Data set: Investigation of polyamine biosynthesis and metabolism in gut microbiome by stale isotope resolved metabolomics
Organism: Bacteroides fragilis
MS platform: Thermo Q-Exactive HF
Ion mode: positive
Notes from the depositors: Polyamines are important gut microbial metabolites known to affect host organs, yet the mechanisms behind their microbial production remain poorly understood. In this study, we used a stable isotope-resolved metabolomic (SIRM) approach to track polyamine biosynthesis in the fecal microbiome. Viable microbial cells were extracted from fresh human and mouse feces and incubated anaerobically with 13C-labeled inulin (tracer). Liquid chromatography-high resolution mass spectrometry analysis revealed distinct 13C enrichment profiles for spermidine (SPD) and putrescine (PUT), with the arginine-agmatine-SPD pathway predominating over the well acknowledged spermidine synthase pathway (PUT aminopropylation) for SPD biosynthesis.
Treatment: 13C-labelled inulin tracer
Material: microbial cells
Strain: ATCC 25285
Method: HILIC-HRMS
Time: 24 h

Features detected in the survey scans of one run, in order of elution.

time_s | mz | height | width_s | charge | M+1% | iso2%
601 | 414.2098 | 2.2e5 | 12 | - | - | -
602 | 472.2517 | 5.0e5 | 13 | - | - | -
602 | 151.5989 | 4.5e5 | 7 | - | - | -
602 | 436.1839 | 4.0e5 | 17 | - | - | -
602 | 376.1718 | 3.1e5 | 15 | - | - | -
602 | 103.9976 | 2.8e5 | 6 | - | - | -
602 | 105.0775 | 2.7e5 | 6 | - | - | -
602 | 231.0977 | 1.2e6 | 11 | 1 | 11 | -
602 | 418.1560 | 9.6e5 | 12 | - | - | -
604 | 176.0937 | 5.5e5 | 4 | - | - | -
604 | 392.7249 | 3.5e5 | 11 | - | - | -
604 | 151.0973 | 2.6e6 | 14 | - | - | -
604 | 59.0612 | 1.7e6 | 3 | - | - | -
605 | 182.0450 | 3.0e5 | 11 | - | - | -
605 | 165.5989 | 2.8e5 | 11 | - | - | -
605 | 175.9401 | 2.5e5 | 10 | - | - | -
605 | 176.0875 | 2.3e5 | 13 | - | - | -
605 | 236.6296 | 2.3e5 | 16 | - | - | -
605 | 262.0507 | 2.1e5 | 21 | - | - | -
606 | 165.6021 | 2.1e6 | 15 | - | - | -
606 | 59.0612 | 2.0e6 | 2 | - | - | -
606 | 325.1620 | 3.1e5 | 15 | - | - | -
606 | 105.0774 | 2.3e5 | 5 | - | - | -
607 | 430.1986 | 4.0e5 | 6 | - | - | -
607 | 176.2358 | 9.9e5 | 5 | - | - | -
607 | 173.0212 | 7.4e5 | 13 | - | - | -
607 | 175.9728 | 4.8e5 | 3 | - | - | -
608 | 59.0612 | 1.8e6 | 5 | - | - | -
608 | 175.9685 | 6.4e5 | 7 | - | - | -
608 | 416.6973 | 3.1e5 | 15 | - | - | -
608 | 304.8739 | 2.3e5 | 4 | - | - | -
608 | 347.1927 | 3.4e5 | 15 | - | - | -
609 | 192.0326 | 1.4e6 | 17 | 1 | 8 | -
609 | 160.0737 | 2.2e5 | 14 | - | - | -
610 | 198.0851 | 1.1e6 | 15 | - | - | -
610 | 416.1959 | 8.3e5 | 17 | - | - | -
610 | 114.0553 | 7.1e5 | 14 | - | - | -
610 | 182.1232 | 5.0e5 | 13 | - | - | -
610 | 133.0974 | 4.8e5 | 17 | - | - | -
610 | 373.1825 | 3.3e5 | 14 | - | - | -
610 | 401.6883 | 2.7e5 | 12 | - | - | -
610 | 85.0766 | 2.7e5 | 17 | - | - | -
610 | 247.1290 | 2.1e5 | 13 | - | - | -
610 | 111.0557 | 2.1e5 | 41 | - | - | -
612 | 59.0612 | 2.0e6 | 4 | - | - | -
612 | 177.1003 | 1.8e6 | 13 | - | - | -
612 | 131.0817 | 1.7e6 | 16 | - | - | -
612 | 234.1562 | 3.1e5 | 15 | - | - | -
612 | 176.7813 | 3.0e5 | 4 | - | - | -
612 | 175.4287 | 2.8e5 | 15 | - | - | -
612 | 130.0977 | 2.7e5 | 15 | - | - | -
612 | 175.8429 | 2.3e5 | 8 | - | - | -
612 | 176.2637 | 2.2e5 | 11 | - | - | -
612 | 275.1351 | 2.0e6 | 12 | - | - | -
612 | 176.1121 | 1.2e6 | 14 | - | - | -
612 | 178.1070 | 1.1e6 | 12 | - | - | -
612 | 70.0660 | 9.2e5 | 10 | - | - | -
612 | 128.0821 | 6.8e5 | 14 | - | - | -
612 | 101.0795 | 6.4e5 | 82 | - | - | -
612 | 158.0927 | 3.6e5 | 14 | - | - | -
612 | 175.9426 | 2.9e5 | 15 | - | - | -
612 | 497.2651 | 2.9e5 | 10 | 2 | 48 | -
612 | 216.1219 | 2.3e5 | 10 | - | - | -
613 | 115.0870 | 5.1e5 | 15 | - | - | -
613 | 274.1511 | 4.0e5 | 26 | - | - | -
614 | 176.0950 | 1.2e6 | 14 | - | - | -
614 | 176.1173 | 3.9e5 | 9 | - | - | -
614 | 325.0434 | 2.8e5 | 12 | - | - | -
614 | 371.1800 | 2.1e5 | 5 | - | - | -
614 | 59.0612 | 2.0e6 | 10 | - | - | -
614 | 116.0710 | 9.5e5 | 20 | - | - | -
614 | 176.2662 | 3.1e5 | 5 | - | - | -
615 | 132.0657 | 3.2e5 | 43 | - | - | -
615 | 306.6588 | 2.7e5 | 23 | - | - | -
616 | 325.1131 | 1.5e6 | 25 | - | - | -
616 | 359.1563 | 1.5e6 | 12 | - | - | -
616 | 259.1404 | 1.3e6 | 15 | - | - | -
616 | 276.1192 | 6.7e5 | 29 | - | - | -
616 | 291.1665 | 3.2e5 | 33 | - | - | -
616 | 276.1385 | 2.8e5 | 10 | - | - | -
616 | 358.1346 | 2.8e5 | 27 | - | - | -
616 | 418.1448 | 2.8e5 | 13 | - | - | -
616 | 522.2662 | 2.7e5 | 14 | 3 | 74 | -
616 | 375.1513 | 2.1e5 | 9 | - | - | -
617 | 287.6454 | 2.8e5 | 14 | - | - | -
618 | 302.0636 | 2.2e5 | 14 | - | - | -
618 | 214.1188 | 2.5e5 | 13 | - | - | -
618 | 104.1314 | 2.4e5 | 3 | - | - | -
618 | 212.0668 | 2.3e5 | 12 | - | - | -
619 | 333.1772 | 7.4e5 | 14 | - | - | -
619 | 191.0665 | 7.1e5 | 14 | 1 | 9 | -
619 | 195.1494 | 2.3e5 | 21 | - | - | -
619 | 204.0982 | 2.2e5 | 16 | - | - | -
620 | 101.0238 | 2.7e5 | 13 | - | - | -
622 | 120.0659 | 5.0e5 | 44 | - | - | -
622 | 148.0969 | 2.6e5 | 24 | - | - | -
623 | 577.7580 | 3.3e5 | 17 | 1 | 25 | -
623 | 326.1168 | 2.9e5 | 14 | - | - | -
623 | 305.1822 | 1.6e6 | 12 | - | - | -
623 | 276.1669 | 1.1e6 | 13 | 1 | 13 | -
